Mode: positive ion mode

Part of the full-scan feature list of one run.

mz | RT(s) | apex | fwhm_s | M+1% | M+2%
583.887 | 229 | 3.8e1 | 3 | - | -
582.358 | 229 | 3.6e1 | 7 | - | -
1212.198 | 229 | 1.6e1 | 5 | - | -
319.034 | 229 | 1.3e1 | 3 | - | -
584.675 | 229 | 3.0e1 | 5 | - | -
925.123 | 229 | 2.2e1 | 4 | - | -
652.089 | 229 | 2.0e1 | 5 | - | -
338.543 | 230 | 3.4e1 | 6 | - | -
581.710 | 230 | 3.4e1 | 6 | - | -
111.987 | 230 | 1.4e1 | 4 | - | -
393.207 | 230 | 1.0e1 | 3 | - | -
675.088 | 230 | 3.3e1 | 5 | 64 | -
610.114 | 230 | 2.3e1 | 6 | - | -
1185.242 | 230 | 1.6e1 | 5 | - | -
651.109 | 230 | 1.6e1 | 3 | - | -
587.518 | 230 | 1.3e1 | 4 | - | -
727.197 | 231 | 3.1e1 | 3 | - | -
1794.360 | 231 | 1.7e1 | 3 | - | -
634.559 | 231 | 2.3e1 | 3 | - | -
117.938 | 232 | 1.1e1 | 5 | - | -
1725.435 | 233 | 2.0e1 | 2 | - | -
440.115 | 233 | 1.6e1 | 4 | - | -
1200.235 | 233 | 1.3e1 | 4 | - | -
917.131 | 233 | 1.0e1 | 3 | - | -
599.599 | 233 | 3.0e1 | 2 | 58 | -
445.098 | 233 | 1.8e1 | 4 | - | -
130.970 | 234 | 5.3e1 | 5 | - | -
328.033 | 234 | 2.5e1 | 3 | - | -
341.139 | 234 | 1.3e1 | 3 | - | -
773.215 | 234 | 1.2e1 | 6 | - | -
723.083 | 234 | 4.2e1 | 3 | - | -
112.017 | 235 | 1.4e1 | 7 | - | -
102.015 | 235 | 1.0e1 | 6 | - | -
672.058 | 235 | 7.1e0 | 5 | - | -
662.072 | 236 | 2.3e1 | 4 | - | -
544.050 | 236 | 1.9e1 | 3 | - | -
773.196 | 236 | 8.1e0 | 4 | - | -
333.036 | 236 | 3.1e1 | 4 | 46 | -
1306.198 | 236 | 1.3e1 | 4 | - | -
385.122 | 236 | 8.1e0 | 3 | - | -
627.153 | 237 | 4.7e1 | 4 | - | -
447.107 | 237 | 4.3e1 | 4 | - | -
971.147 | 237 | 8.1e0 | 3 | - | -
515.135 | 237 | 4.3e1 | 3 | - | -
625.136 | 237 | 2.4e1 | 4 | - | -
112.020 | 237 | 1.1e1 | 5 | - | -
111.017 | 238 | 2.4e1 | 6 | - | -
117.935 | 238 | 8.1e0 | 6 | - | -
1000.133 | 238 | 1.7e1 | 4 | - | -
177.058 | 239 | 1.2e1 | 3 | - | -
640.271 | 239 | 3.0e1 | 6 | - | -
356.076 | 239 | 2.3e1 | 2 | - | -
115.964 | 239 | 1.5e1 | 3 | - | -
580.145 | 240 | 1.0e1 | 3 | - | -
100.512 | 240 | 7.1e0 | 4 | - | -
432.005 | 241 | 4.9e1 | 5 | - | -
632.303 | 241 | 2.1e1 | 3 | 105 | -
158.007 | 241 | 2.0e1 | 4 | - | -
406.182 | 241 | 1.7e1 | 3 | - | -
450.013 | 241 | 1.0e1 | 3 | - | -
139.989 | 241 | 9.1e0 | 6 | - | -
610.253 | 242 | 4.1e1 | 2 | - | -
209.158 | 242 | 3.7e1 | 3 | - | -
186.957 | 242 | 3.6e1 | 10 | - | -
130.009 | 242 | 9.6e0 | 8 | - | -
128.952 | 242 | 5.2e1 | 7 | - | -
111.022 | 243 | 3.8e1 | 10 | - | -
591.606 | 244 | 5.2e1 | 3 | 59 | -
1747.371 | 244 | 4.6e1 | 2 | - | -
708.065 | 244 | 1.9e1 | 4 | - | -
901.136 | 244 | 1.6e1 | 4 | - | -
330.552 | 245 | 4.8e1 | 4 | - | -
528.032 | 245 | 1.3e1 | 4 | - | -
1520.277 | 246 | 3.1e1 | 3 | - | -
788.230 | 246 | 2.7e1 | 3 | - | -
1294.203 | 246 | 3.1e1 | 2 | - | -
110.020 | 246 | 1.4e1 | 6 | - | -
156.968 | 246 | 8.1e0 | 4 | - | -
478.554 | 247 | 2.4e1 | 4 | - | -
588.146 | 247 | 1.8e1 | 4 | - | -
582.164 | 248 | 1.0e1 | 6 | - | -
322.179 | 248 | 3.3e1 | 3 | - | -
115.968 | 249 | 1.3e1 | 11 | - | -
636.076 | 249 | 1.0e1 | 6 | - | -
154.994 | 249 | 1.2e1 | 4 | - | -
114.971 | 249 | 9.1e0 | 4 | - | -
902.131 | 249 | 8.1e0 | 3 | - | -
603.111 | 250 | 2.9e1 | 4 | - | -
130.008 | 250 | 1.3e1 | 5 | - | -
457.108 | 250 | 1.1e1 | 2 | - | -
591.613 | 250 | 2.9e1 | 3 | - | -
112.960 | 250 | 1.2e1 | 4 | - | -
1184.227 | 251 | 3.5e1 | 2 | - | -
445.107 | 251 | 2.2e1 | 4 | - | -
666.065 | 251 | 1.3e1 | 3 | - | -
111.018 | 251 | 3.2e1 | 9 | - | -
330.547 | 251 | 2.4e1 | 6 | - | -
159.972 | 251 | 9.0e0 | 5 | - | -
100.509 | 252 | 9.1e0 | 6 | - | -
141.963 | 252 | 4.5e1 | 9 | - | -
